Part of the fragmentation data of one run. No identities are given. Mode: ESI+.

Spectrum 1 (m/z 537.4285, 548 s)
```
(98.982; 7)
(142.161; 5)
(145.121; 36)
(146.127; 5)
(179.106; 7)
(187.035; 6)
(221.150; 7)
(239.164; 9)
(243.098; 91)
(244.103; 12)
(279.091; 5)
(297.167; 8)
(383.255; 53)
(384.255; 10)
(397.271; 31)
(398.275; 9)
(399.298; 9)
(537.425; 100)
```

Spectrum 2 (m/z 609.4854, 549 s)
```
(105.067; 24)
(121.065; 16)
(141.113; 59)
(147.118; 14)
(150.090; 21)
(175.106; 20)
(202.124; 13)
(204.137; 45)
(220.129; 12)
(276.122; 67)
(277.131; 29)
(294.132; 100)
(295.129; 22)
(341.270; 16)
(350.195; 79)
(351.198; 32)
(577.442; 12)
(607.439; 18)
```

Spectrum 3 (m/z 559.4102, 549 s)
```
(112.089; 3)
(165.102; 3)
(167.107; 3)
(177.089; 6)
(178.096; 6)
(185.111; 13)
(189.124; 3)
(209.114; 7)
(218.134; 4)
(265.079; 8)
(329.188; 4)
(339.334; 3)
(419.241; 4)
(491.312; 4)
(539.418; 4)
(557.326; 6)
(557.420; 5)
(559.407; 100)
```

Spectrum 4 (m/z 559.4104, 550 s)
```
(120.966; 5)
(139.019; 3)
(152.103; 3)
(177.093; 4)
(185.110; 10)
(217.093; 3)
(237.166; 4)
(251.058; 3)
(265.078; 12)
(266.081; 4)
(305.171; 3)
(313.267; 3)
(498.521; 3)
(539.424; 5)
(540.431; 5)
(545.366; 3)
(556.580; 4)
(559.407; 100)
```

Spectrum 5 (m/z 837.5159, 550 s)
```
(141.108; 5)
(309.280; 5)
(310.282; 4)
(311.289; 5)
(337.100; 10)
(338.109; 5)
(365.136; 45)
(366.137; 40)
(367.142; 9)
(373.203; 4)
(416.354; 4)
(710.398; 5)
(833.484; 8)
(834.512; 12)
(834.660; 4)
(834.722; 4)
(835.555; 11)
(837.514; 100)
```

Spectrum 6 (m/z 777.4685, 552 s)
```
(105.033; 8)
(129.055; 5)
(177.089; 16)
(205.080; 5)
(255.156; 6)
(327.113; 6)
(377.194; 10)
(378.201; 10)
(379.195; 7)
(399.180; 8)
(417.186; 32)
(418.189; 9)
(497.149; 15)
(637.311; 7)
(774.547; 7)
(774.594; 5)
(775.599; 6)
(777.467; 100)
```

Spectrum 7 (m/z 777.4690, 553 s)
```
(105.032; 5)
(123.039; 3)
(175.010; 8)
(177.090; 12)
(178.094; 3)
(193.023; 3)
(327.117; 7)
(375.113; 5)
(377.193; 5)
(378.196; 7)
(399.178; 13)
(417.187; 16)
(418.192; 6)
(497.156; 8)
(498.161; 3)
(757.487; 3)
(775.550; 2)
(777.467; 100)
```

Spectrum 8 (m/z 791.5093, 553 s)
```
(115.102; 3)
(117.088; 3)
(133.067; 3)
(135.115; 4)
(231.194; 5)
(246.106; 3)
(265.270; 3)
(309.276; 13)
(365.135; 74)
(366.139; 23)
(449.358; 100)
(450.363; 23)
(451.365; 15)
(467.377; 4)
(650.583; 3)
(787.552; 8)
(788.551; 6)
(789.550; 6)
```

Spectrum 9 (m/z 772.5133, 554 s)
```
(98.982; 6)
(105.032; 23)
(111.045; 9)
(123.043; 7)
(177.088; 49)
(178.096; 6)
(201.112; 7)
(337.098; 6)
(377.194; 100)
(377.243; 5)
(378.195; 32)
(399.175; 6)
(417.189; 17)
(497.153; 8)
(615.327; 7)
(755.487; 57)
(756.488; 29)
(757.485; 14)
```

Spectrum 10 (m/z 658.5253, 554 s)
```
(186.131; 7)
(232.186; 7)
(283.263; 13)
(307.260; 7)
(309.274; 35)
(310.281; 11)
(330.741; 6)
(341.264; 11)
(342.265; 12)
(365.136; 7)
(411.361; 11)
(469.319; 7)
(613.466; 7)
(655.487; 8)
(656.007; 9)
(656.494; 10)
(656.586; 8)
(658.521; 100)
```

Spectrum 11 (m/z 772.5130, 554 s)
```
(98.982; 7)
(105.032; 12)
(123.042; 3)
(177.090; 35)
(178.091; 7)
(337.103; 5)
(377.194; 100)
(378.197; 23)
(379.199; 4)
(399.176; 6)
(417.184; 6)
(561.388; 6)
(562.392; 3)
(615.323; 3)
(755.484; 43)
(756.486; 27)
(757.492; 7)
(769.607; 4)
```

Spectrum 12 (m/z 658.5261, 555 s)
```
(175.127; 6)
(233.170; 8)
(283.263; 6)
(307.265; 8)
(309.276; 26)
(310.278; 9)
(311.285; 7)
(341.266; 7)
(401.227; 11)
(411.359; 14)
(412.361; 10)
(459.369; 8)
(469.300; 7)
(613.458; 7)
(655.468; 6)
(656.490; 6)
(656.526; 7)
(658.525; 100)
```

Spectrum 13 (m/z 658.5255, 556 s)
```
(223.092; 10)
(253.199; 10)
(255.191; 10)
(309.276; 65)
(310.283; 12)
(341.265; 10)
(401.231; 14)
(411.360; 35)
(412.250; 8)
(412.374; 9)
(413.368; 9)
(459.369; 11)
(572.342; 8)
(613.454; 12)
(655.488; 9)
(656.418; 9)
(656.521; 11)
(658.525; 100)
```

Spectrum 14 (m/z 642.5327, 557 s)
```
(139.106; 22)
(259.147; 18)
(271.081; 20)
(277.215; 39)
(295.224; 41)
(313.271; 100)
(314.276; 17)
(351.253; 48)
(369.262; 32)
(370.267; 30)
(497.380; 16)
(589.485; 45)
(590.489; 19)
(607.495; 53)
(608.494; 18)
(625.486; 18)
(639.459; 18)
(642.531; 43)
```

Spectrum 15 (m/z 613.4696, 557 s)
```
(101.058; 7)
(105.032; 11)
(111.042; 17)
(129.054; 16)
(177.091; 10)
(201.113; 6)
(215.127; 11)
(216.128; 6)
(255.194; 17)
(269.209; 6)
(309.278; 13)
(341.267; 100)
(342.271; 38)
(359.273; 7)
(487.324; 7)
(577.440; 6)
(611.451; 8)
(613.466; 17)
```

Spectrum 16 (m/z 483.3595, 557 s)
```
(141.112; 16)
(149.133; 5)
(151.038; 5)
(165.125; 6)
(175.014; 100)
(176.016; 13)
(177.089; 6)
(193.025; 8)
(193.081; 5)
(239.145; 7)
(283.182; 5)
(343.203; 7)
(344.210; 5)
(410.347; 5)
(419.390; 5)
(441.284; 5)
(465.380; 5)
(481.285; 6)
```

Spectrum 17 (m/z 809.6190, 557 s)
```
(115.111; 9)
(117.089; 8)
(173.151; 21)
(175.131; 5)
(215.121; 5)
(231.192; 7)
(233.174; 5)
(277.178; 5)
(283.260; 26)
(284.268; 10)
(407.299; 5)
(429.278; 5)
(541.401; 5)
(791.576; 5)
(802.090; 5)
(807.533; 9)
(807.586; 5)
(809.613; 100)
```

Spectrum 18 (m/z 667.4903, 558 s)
```
(101.099; 5)
(115.110; 14)
(117.089; 7)
(173.153; 11)
(175.130; 8)
(231.193; 10)
(233.175; 5)
(327.759; 5)
(388.284; 5)
(543.395; 5)
(552.349; 5)
(656.000; 8)
(656.500; 17)
(658.977; 7)
(664.511; 91)
(665.010; 71)
(665.512; 45)
(667.490; 100)
```

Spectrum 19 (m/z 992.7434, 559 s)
```
(95.088; 9)
(107.086; 9)
(107.962; 9)
(121.099; 12)
(133.099; 10)
(161.126; 11)
(221.148; 11)
(277.214; 40)
(295.226; 18)
(335.223; 17)
(467.343; 9)
(507.367; 11)
(645.467; 13)
(685.463; 23)
(835.511; 11)
(989.202; 9)
(989.709; 9)
(992.740; 100)
```

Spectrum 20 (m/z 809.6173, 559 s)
```
(101.095; 6)
(115.109; 14)
(117.092; 7)
(129.053; 6)
(173.151; 29)
(175.130; 5)
(231.195; 12)
(233.174; 8)
(283.261; 47)
(284.262; 11)
(311.220; 5)
(341.266; 7)
(365.132; 4)
(541.369; 6)
(543.391; 5)
(806.655; 6)
(807.604; 8)
(809.616; 100)
```

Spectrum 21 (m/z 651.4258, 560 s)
```
(121.062; 14)
(173.152; 21)
(175.129; 10)
(181.118; 10)
(183.100; 17)
(189.146; 11)
(233.174; 16)
(253.165; 11)
(305.243; 11)
(337.102; 86)
(338.111; 16)
(343.222; 23)
(361.238; 27)
(379.246; 24)
(647.485; 23)
(648.484; 42)
(649.464; 78)
(651.423; 100)
```

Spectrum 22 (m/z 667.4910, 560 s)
```
(115.111; 6)
(117.089; 5)
(173.152; 8)
(175.131; 3)
(231.191; 4)
(233.173; 4)
(269.719; 3)
(298.739; 3)
(655.995; 12)
(656.494; 9)
(657.004; 6)
(657.495; 4)
(658.472; 3)
(658.968; 3)
(664.509; 93)
(665.010; 75)
(665.511; 50)
(667.488; 100)
```

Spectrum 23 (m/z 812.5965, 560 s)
```
(115.110; 13)
(117.091; 11)
(129.052; 13)
(173.153; 20)
(283.260; 17)
(284.266; 8)
(305.098; 9)
(327.249; 9)
(341.264; 16)
(342.274; 7)
(415.230; 8)
(541.371; 11)
(801.097; 9)
(808.678; 13)
(809.615; 93)
(810.117; 88)
(810.620; 51)
(812.595; 100)
```

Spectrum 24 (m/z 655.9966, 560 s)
```
(117.089; 16)
(153.094; 17)
(173.151; 21)
(231.195; 15)
(232.197; 16)
(233.175; 18)
(283.261; 18)
(297.165; 14)
(299.236; 17)
(309.276; 62)
(310.277; 23)
(311.283; 18)
(401.227; 34)
(411.363; 46)
(652.425; 35)
(652.517; 26)
(653.529; 19)
(655.992; 100)
```

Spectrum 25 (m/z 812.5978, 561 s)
```
(115.110; 15)
(117.090; 9)
(129.052; 6)
(173.154; 23)
(175.129; 6)
(231.191; 8)
(283.262; 28)
(284.266; 8)
(305.097; 10)
(323.109; 6)
(327.250; 9)
(341.267; 27)
(801.592; 7)
(808.687; 7)
(809.616; 89)
(810.115; 100)
(810.616; 61)
(812.594; 68)
```

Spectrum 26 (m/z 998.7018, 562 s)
```
(97.064; 12)
(164.123; 12)
(173.154; 13)
(194.123; 12)
(277.217; 13)
(313.106; 12)
(335.226; 45)
(336.216; 16)
(375.254; 16)
(400.209; 13)
(586.319; 11)
(685.462; 57)
(686.468; 55)
(689.509; 16)
(985.547; 11)
(994.738; 23)
(995.721; 18)
(998.702; 100)
```

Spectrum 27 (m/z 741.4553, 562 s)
```
(115.074; 6)
(141.115; 10)
(174.156; 6)
(178.093; 7)
(189.154; 7)
(231.196; 6)
(270.705; 6)
(281.253; 12)
(309.276; 15)
(323.316; 7)
(330.242; 6)
(379.198; 6)
(411.363; 6)
(424.257; 9)
(669.646; 6)
(739.505; 7)
(739.608; 14)
(741.452; 100)
```

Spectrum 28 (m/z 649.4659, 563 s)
```
(115.081; 5)
(117.091; 6)
(270.218; 5)
(277.181; 6)
(279.087; 5)
(295.186; 5)
(313.271; 16)
(337.102; 27)
(355.286; 7)
(356.285; 5)
(361.231; 5)
(411.352; 6)
(593.512; 6)
(594.514; 6)
(646.500; 5)
(647.491; 8)
(647.534; 7)
(649.465; 100)
```

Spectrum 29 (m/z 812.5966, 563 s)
```
(115.110; 30)
(117.089; 18)
(173.153; 29)
(175.130; 7)
(231.195; 7)
(233.176; 10)
(283.262; 44)
(284.266; 20)
(289.232; 8)
(323.108; 9)
(327.249; 9)
(341.265; 18)
(342.274; 12)
(541.372; 11)
(809.612; 100)
(810.116; 98)
(810.618; 75)
(812.595; 97)
```

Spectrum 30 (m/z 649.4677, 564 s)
```
(127.114; 4)
(150.104; 5)
(162.147; 5)
(174.154; 4)
(227.164; 7)
(305.248; 5)
(313.278; 6)
(335.232; 5)
(337.103; 28)
(338.107; 6)
(355.290; 6)
(612.528; 5)
(633.509; 4)
(646.465; 5)
(646.500; 9)
(646.985; 8)
(647.459; 7)
(649.466; 100)
```

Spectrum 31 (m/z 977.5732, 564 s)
```
(105.032; 8)
(111.043; 7)
(177.088; 25)
(178.093; 8)
(399.172; 11)
(527.223; 23)
(528.228; 9)
(578.300; 11)
(579.311; 7)
(599.283; 39)
(600.284; 14)
(617.293; 41)
(618.295; 12)
(619.298; 9)
(697.264; 9)
(837.413; 12)
(974.781; 7)
(977.572; 100)
```

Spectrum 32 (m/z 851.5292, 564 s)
```
(175.134; 3)
(178.165; 3)
(201.164; 3)
(206.087; 3)
(283.261; 23)
(284.270; 8)
(323.277; 3)
(338.103; 4)
(365.130; 7)
(371.100; 4)
(443.345; 3)
(480.378; 3)
(511.302; 3)
(608.262; 3)
(790.441; 3)
(830.058; 5)
(849.575; 14)
(851.525; 100)
```

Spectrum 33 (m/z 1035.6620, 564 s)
```
(101.059; 4)
(151.109; 3)
(189.167; 3)
(433.190; 5)
(495.284; 4)
(509.311; 5)
(636.346; 3)
(685.461; 6)
(709.404; 10)
(710.403; 4)
(763.447; 5)
(909.520; 13)
(1030.690; 4)
(1030.750; 4)
(1031.722; 7)
(1032.698; 8)
(1033.606; 5)
(1035.657; 100)
```

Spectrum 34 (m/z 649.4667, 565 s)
```
(186.134; 3)
(234.178; 4)
(297.275; 3)
(304.147; 3)
(309.279; 4)
(337.102; 12)
(338.106; 6)
(341.271; 3)
(342.282; 5)
(343.274; 4)
(355.283; 3)
(377.199; 4)
(406.209; 3)
(593.510; 3)
(629.479; 3)
(646.507; 4)
(646.999; 4)
(649.463; 100)
```

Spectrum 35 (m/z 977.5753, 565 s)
```
(175.008; 6)
(177.089; 7)
(184.102; 6)
(255.160; 7)
(377.196; 6)
(527.223; 24)
(528.232; 9)
(545.239; 6)
(599.281; 24)
(600.289; 14)
(617.290; 30)
(618.299; 13)
(697.256; 12)
(698.260; 6)
(837.418; 9)
(838.411; 6)
(956.590; 6)
(977.571; 100)
```

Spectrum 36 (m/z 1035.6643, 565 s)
```
(129.054; 3)
(475.281; 2)
(495.297; 4)
(496.297; 4)
(510.310; 3)
(549.332; 3)
(563.353; 4)
(564.357; 3)
(695.403; 3)
(709.418; 7)
(763.463; 5)
(764.459; 3)
(909.510; 6)
(910.523; 6)
(1030.707; 4)
(1032.718; 4)
(1033.706; 4)
(1035.658; 100)
```

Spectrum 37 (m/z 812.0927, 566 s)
```
(115.110; 21)
(117.091; 7)
(173.152; 15)
(175.131; 5)
(231.193; 11)
(233.171; 7)
(283.264; 21)
(284.267; 9)
(323.111; 12)
(341.269; 6)
(362.159; 6)
(365.135; 8)
(377.196; 7)
(802.098; 5)
(808.685; 9)
(809.613; 100)
(810.115; 88)
(812.092; 74)
```

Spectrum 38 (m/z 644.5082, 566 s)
```
(111.041; 16)
(129.052; 21)
(341.266; 100)
(342.269; 18)
(349.256; 10)
(355.280; 44)
(356.282; 14)
(365.141; 12)
(371.251; 13)
(487.321; 14)
(501.333; 14)
(502.353; 10)
(609.466; 14)
(627.482; 26)
(628.485; 25)
(629.484; 10)
(642.476; 16)
(644.505; 32)
```

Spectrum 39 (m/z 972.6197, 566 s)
```
(105.033; 40)
(111.043; 33)
(123.042; 19)
(177.089; 84)
(377.194; 24)
(527.228; 37)
(577.300; 100)
(578.298; 31)
(599.280; 71)
(600.292; 19)
(617.287; 59)
(618.287; 18)
(837.418; 24)
(855.533; 16)
(955.589; 59)
(956.589; 50)
(969.731; 17)
(970.742; 18)
```

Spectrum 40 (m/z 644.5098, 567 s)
```
(111.044; 13)
(129.053; 18)
(227.127; 10)
(269.210; 18)
(273.197; 11)
(309.275; 10)
(337.102; 9)
(341.268; 100)
(342.267; 20)
(355.283; 37)
(356.281; 23)
(371.243; 13)
(483.357; 11)
(488.329; 15)
(609.474; 10)
(627.480; 71)
(628.483; 15)
(644.502; 9)
```

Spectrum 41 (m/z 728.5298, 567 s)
```
(177.089; 26)
(187.076; 24)
(205.084; 37)
(233.081; 36)
(235.093; 39)
(236.102; 26)
(279.088; 30)
(297.095; 26)
(337.102; 32)
(353.160; 100)
(409.225; 50)
(465.278; 20)
(539.356; 80)
(540.357; 29)
(547.523; 20)
(651.482; 23)
(652.483; 24)
(725.584; 36)
```

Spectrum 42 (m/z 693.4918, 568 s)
```
(111.042; 4)
(115.110; 8)
(117.089; 4)
(173.153; 13)
(185.132; 4)
(214.154; 12)
(231.194; 9)
(233.173; 10)
(255.228; 8)
(256.234; 3)
(269.714; 6)
(283.260; 7)
(309.277; 7)
(330.241; 4)
(454.393; 4)
(690.596; 4)
(691.489; 4)
(693.491; 100)
```

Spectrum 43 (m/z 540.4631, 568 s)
```
(96.091; 8)
(101.059; 15)
(129.051; 14)
(133.103; 13)
(165.123; 8)
(175.015; 13)
(175.110; 17)
(175.139; 8)
(193.120; 38)
(195.135; 13)
(201.111; 8)
(211.131; 100)
(212.136; 14)
(282.286; 8)
(299.313; 8)
(480.422; 8)
(521.304; 9)
(538.193; 11)
```

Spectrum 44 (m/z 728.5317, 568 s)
```
(189.089; 28)
(205.089; 19)
(207.100; 23)
(217.083; 20)
(233.077; 18)
(279.085; 17)
(297.096; 39)
(353.160; 100)
(354.161; 35)
(409.219; 47)
(411.224; 18)
(465.280; 29)
(539.355; 65)
(540.361; 27)
(595.420; 24)
(652.490; 19)
(666.534; 27)
(725.584; 28)
```

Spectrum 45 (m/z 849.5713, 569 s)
```
(101.057; 5)
(129.056; 4)
(141.111; 4)
(237.114; 6)
(283.260; 22)
(355.073; 4)
(383.169; 4)
(509.310; 7)
(523.328; 4)
(577.374; 9)
(595.367; 4)
(709.406; 5)
(723.426; 9)
(724.443; 4)
(815.573; 4)
(846.629; 5)
(847.564; 5)
(849.570; 100)
```

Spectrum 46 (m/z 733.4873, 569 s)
```
(135.079; 5)
(173.151; 8)
(187.075; 6)
(189.091; 7)
(205.081; 6)
(233.080; 9)
(255.231; 7)
(261.075; 7)
(298.110; 5)
(309.275; 7)
(353.161; 10)
(369.225; 8)
(379.256; 6)
(561.339; 8)
(652.488; 7)
(730.521; 21)
(731.541; 16)
(733.486; 100)
```

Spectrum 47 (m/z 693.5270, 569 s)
```
(115.075; 7)
(115.111; 12)
(117.090; 7)
(157.121; 8)
(173.154; 12)
(233.169; 5)
(255.232; 11)
(377.229; 5)
(388.283; 5)
(661.409; 5)
(685.022; 7)
(685.522; 12)
(687.495; 9)
(690.515; 9)
(690.598; 5)
(691.491; 6)
(691.530; 8)
(693.527; 100)
```

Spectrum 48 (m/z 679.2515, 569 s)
```
(173.152; 5)
(233.170; 5)
(283.261; 4)
(293.198; 4)
(330.238; 5)
(337.102; 47)
(338.109; 13)
(364.982; 4)
(365.134; 100)
(366.137; 20)
(367.133; 6)
(379.245; 9)
(383.142; 6)
(465.334; 4)
(676.519; 11)
(677.514; 5)
(677.570; 3)
(677.616; 5)
```

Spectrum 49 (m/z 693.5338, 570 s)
```
(115.072; 5)
(115.110; 7)
(117.089; 8)
(173.153; 6)
(255.229; 8)
(256.237; 4)
(281.252; 6)
(283.255; 4)
(309.274; 4)
(327.761; 4)
(365.132; 5)
(371.244; 4)
(685.021; 5)
(685.523; 13)
(686.026; 4)
(691.505; 4)
(691.578; 4)
(693.529; 100)
```

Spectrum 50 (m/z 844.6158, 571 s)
```
(101.061; 19)
(111.044; 41)
(129.054; 25)
(179.106; 14)
(215.122; 18)
(269.206; 13)
(341.269; 33)
(555.383; 31)
(557.301; 17)
(577.369; 17)
(683.427; 15)
(701.439; 18)
(723.423; 45)
(827.583; 22)
(840.648; 13)
(841.675; 17)
(842.621; 19)
(844.614; 100)
```

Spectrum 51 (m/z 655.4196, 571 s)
```
(105.033; 2)
(177.090; 7)
(178.094; 5)
(295.189; 3)
(296.193; 2)
(309.275; 14)
(311.295; 4)
(312.296; 4)
(313.295; 2)
(337.105; 5)
(338.103; 4)
(364.256; 2)
(365.135; 2)
(403.248; 2)
(459.374; 2)
(651.478; 3)
(653.529; 3)
(655.418; 100)
```

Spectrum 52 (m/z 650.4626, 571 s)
```
(105.032; 29)
(123.043; 6)
(177.090; 100)
(178.096; 12)
(295.191; 7)
(311.293; 86)
(312.296; 21)
(313.301; 7)
(337.101; 27)
(338.106; 6)
(377.194; 35)
(378.202; 5)
(511.396; 17)
(512.406; 5)
(633.434; 9)
(647.445; 4)
(648.462; 7)
(650.464; 20)
```

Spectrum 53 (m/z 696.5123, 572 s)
```
(115.110; 11)
(117.089; 10)
(173.152; 23)
(174.158; 8)
(175.130; 6)
(233.174; 8)
(269.716; 4)
(281.248; 5)
(289.239; 5)
(309.277; 10)
(337.097; 5)
(685.014; 8)
(685.519; 11)
(688.005; 5)
(693.530; 100)
(694.030; 71)
(694.533; 37)
(696.511; 89)
```

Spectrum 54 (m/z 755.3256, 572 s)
```
(107.972; 6)
(234.080; 7)
(251.043; 6)
(275.083; 7)
(356.779; 7)
(365.137; 23)
(366.132; 7)
(441.359; 6)
(484.308; 9)
(485.289; 9)
(734.351; 9)
(735.350; 9)
(752.563; 7)
(752.653; 6)
(753.071; 8)
(753.559; 9)
(753.597; 12)
(755.320; 100)
```

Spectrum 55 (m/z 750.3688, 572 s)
```
(223.143; 14)
(237.102; 13)
(261.071; 14)
(277.207; 13)
(279.141; 14)
(283.261; 20)
(296.225; 14)
(309.278; 24)
(310.279; 20)
(317.130; 14)
(483.305; 39)
(733.338; 100)
(734.338; 75)
(735.336; 14)
(746.547; 14)
(746.643; 19)
(748.549; 15)
(748.661; 13)
```

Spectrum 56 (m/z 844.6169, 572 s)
```
(101.059; 15)
(111.044; 24)
(129.054; 24)
(201.114; 15)
(215.128; 30)
(341.267; 58)
(342.269; 19)
(509.308; 16)
(555.397; 21)
(556.386; 21)
(577.364; 14)
(583.276; 13)
(723.434; 37)
(724.430; 18)
(827.587; 43)
(828.596; 24)
(842.607; 16)
(844.614; 100)
```

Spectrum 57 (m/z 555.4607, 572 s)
```
(80.065; 7)
(99.044; 6)
(124.073; 7)
(133.095; 8)
(177.123; 8)
(192.999; 6)
(226.257; 7)
(267.125; 6)
(281.167; 8)
(337.106; 8)
(357.057; 6)
(409.301; 6)
(513.368; 7)
(542.982; 7)
(553.345; 23)
(553.442; 33)
(553.858; 7)
(555.457; 100)
```

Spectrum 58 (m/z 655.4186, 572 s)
```
(105.036; 3)
(177.088; 3)
(178.094; 2)
(283.262; 3)
(295.189; 4)
(309.275; 20)
(310.281; 3)
(311.294; 3)
(312.295; 7)
(313.300; 4)
(337.105; 3)
(338.106; 3)
(365.135; 3)
(377.199; 2)
(513.410; 2)
(652.471; 2)
(653.530; 2)
(655.416; 100)
```

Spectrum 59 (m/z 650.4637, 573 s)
```
(105.032; 27)
(177.090; 96)
(178.093; 10)
(255.235; 5)
(295.188; 6)
(309.278; 5)
(311.293; 100)
(312.295; 19)
(337.104; 28)
(377.194; 21)
(378.196; 6)
(511.395; 13)
(512.398; 7)
(633.430; 4)
(634.441; 4)
(647.005; 6)
(648.454; 4)
(650.472; 21)
```

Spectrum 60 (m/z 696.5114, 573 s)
```
(115.111; 9)
(117.090; 10)
(173.153; 10)
(231.192; 9)
(233.174; 6)
(281.245; 7)
(309.276; 3)
(487.321; 3)
(685.016; 10)
(685.524; 9)
(686.016; 7)
(687.488; 4)
(687.978; 4)
(693.531; 100)
(693.603; 3)
(694.033; 78)
(694.532; 43)
(696.511; 80)
```

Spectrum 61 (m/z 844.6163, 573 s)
```
(101.058; 21)
(111.043; 26)
(129.053; 29)
(215.127; 28)
(233.079; 12)
(341.267; 42)
(342.270; 19)
(451.233; 14)
(509.304; 20)
(555.392; 23)
(577.370; 20)
(701.443; 12)
(723.423; 20)
(827.576; 21)
(828.586; 13)
(841.660; 13)
(842.169; 11)
(844.616; 100)
```

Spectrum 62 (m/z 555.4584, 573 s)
```
(93.067; 7)
(107.966; 7)
(117.088; 9)
(124.082; 7)
(129.158; 8)
(157.101; 8)
(177.117; 11)
(221.148; 8)
(261.115; 7)
(285.235; 7)
(327.198; 8)
(365.140; 13)
(519.322; 7)
(547.378; 7)
(552.488; 7)
(553.341; 22)
(553.448; 20)
(555.458; 100)
```

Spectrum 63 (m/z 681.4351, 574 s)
```
(105.033; 6)
(139.085; 4)
(173.154; 8)
(177.088; 5)
(178.094; 6)
(231.197; 9)
(233.175; 7)
(337.104; 58)
(337.312; 5)
(338.107; 12)
(338.311; 8)
(365.136; 78)
(366.137; 41)
(367.145; 4)
(466.368; 5)
(678.501; 5)
(679.531; 6)
(681.434; 100)
```

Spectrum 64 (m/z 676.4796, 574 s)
```
(105.031; 34)
(177.090; 77)
(178.091; 16)
(283.263; 24)
(298.742; 8)
(309.274; 9)
(337.103; 50)
(337.309; 78)
(338.312; 14)
(339.310; 12)
(365.134; 100)
(366.137; 12)
(377.197; 40)
(378.197; 7)
(465.356; 10)
(537.412; 13)
(659.455; 7)
(676.480; 8)
```

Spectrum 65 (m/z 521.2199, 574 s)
```
(99.074; 4)
(105.032; 4)
(107.039; 5)
(127.112; 4)
(145.121; 4)
(151.114; 4)
(167.139; 4)
(177.093; 6)
(178.090; 4)
(191.084; 4)
(221.151; 4)
(239.137; 6)
(265.166; 4)
(309.347; 4)
(337.110; 5)
(479.394; 9)
(519.354; 6)
(521.214; 100)
```

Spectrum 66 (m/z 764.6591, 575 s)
```
(141.113; 14)
(177.093; 6)
(268.160; 6)
(269.718; 5)
(283.261; 100)
(284.265; 13)
(307.261; 13)
(315.283; 10)
(323.293; 7)
(328.265; 6)
(367.143; 6)
(409.261; 6)
(681.431; 9)
(761.478; 6)
(761.556; 6)
(762.571; 6)
(762.666; 15)
(764.660; 85)
```

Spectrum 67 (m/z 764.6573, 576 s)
```
(141.112; 22)
(175.133; 7)
(201.168; 5)
(274.263; 5)
(283.262; 100)
(284.265; 30)
(285.270; 5)
(292.222; 6)
(307.261; 5)
(309.278; 8)
(322.270; 6)
(419.382; 6)
(469.348; 6)
(760.885; 5)
(761.557; 11)
(762.585; 5)
(762.665; 12)
(764.657; 78)
```

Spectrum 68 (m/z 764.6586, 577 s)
```
(107.085; 5)
(109.099; 7)
(141.117; 12)
(166.126; 6)
(173.152; 7)
(233.074; 6)
(238.119; 5)
(283.261; 92)
(284.265; 14)
(307.258; 10)
(445.288; 6)
(469.312; 7)
(747.581; 9)
(761.522; 6)
(762.574; 5)
(762.646; 11)
(762.682; 9)
(764.660; 100)
```

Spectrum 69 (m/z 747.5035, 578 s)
```
(105.066; 12)
(159.080; 9)
(161.094; 10)
(187.075; 8)
(205.085; 24)
(206.086; 9)
(210.088; 12)
(233.080; 19)
(251.087; 17)
(252.091; 15)
(253.097; 9)
(269.102; 13)
(309.279; 19)
(575.360; 11)
(744.539; 17)
(745.464; 11)
(745.546; 14)
(747.501; 100)
```

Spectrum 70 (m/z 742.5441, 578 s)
```
(159.080; 21)
(177.088; 23)
(187.072; 25)
(205.085; 90)
(223.092; 17)
(233.079; 29)
(234.149; 26)
(251.089; 53)
(252.092; 16)
(269.100; 100)
(309.279; 22)
(381.228; 77)
(382.227; 30)
(493.349; 19)
(550.403; 16)
(553.371; 43)
(554.372; 24)
(665.498; 19)
```

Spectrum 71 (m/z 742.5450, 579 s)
```
(150.087; 17)
(173.154; 17)
(187.072; 30)
(189.088; 17)
(205.083; 100)
(233.079; 35)
(251.090; 88)
(252.096; 25)
(269.100; 86)
(308.148; 25)
(311.110; 28)
(381.224; 59)
(382.229; 24)
(441.242; 28)
(550.408; 35)
(553.370; 57)
(554.372; 29)
(665.497; 32)
```

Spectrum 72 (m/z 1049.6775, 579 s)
```
(147.045; 4)
(197.114; 5)
(255.192; 4)
(341.265; 8)
(399.871; 4)
(429.243; 5)
(563.355; 5)
(577.366; 7)
(579.183; 4)
(709.419; 7)
(777.484; 9)
(778.469; 7)
(852.565; 5)
(923.535; 8)
(924.535; 5)
(1045.719; 7)
(1046.753; 8)
(1049.671; 100)
```

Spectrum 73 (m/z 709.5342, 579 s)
```
(309.278; 25)
(310.280; 6)
(311.292; 2)
(365.134; 100)
(366.138; 29)
(367.139; 5)
(707.580; 12)
(709.532; 13)
```

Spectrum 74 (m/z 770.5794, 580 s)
```
(206.087; 43)
(215.067; 48)
(219.064; 58)
(233.083; 88)
(261.070; 84)
(278.858; 42)
(289.073; 93)
(325.092; 51)
(326.094; 52)
(345.225; 40)
(381.157; 87)
(466.286; 40)
(623.423; 76)
(624.419; 46)
(766.607; 45)
(767.622; 79)
(768.609; 100)
(768.653; 43)
```

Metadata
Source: Homo sapiens
Mass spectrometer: maXis
Preparation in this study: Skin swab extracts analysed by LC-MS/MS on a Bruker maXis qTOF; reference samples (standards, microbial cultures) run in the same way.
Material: skin swab
Title: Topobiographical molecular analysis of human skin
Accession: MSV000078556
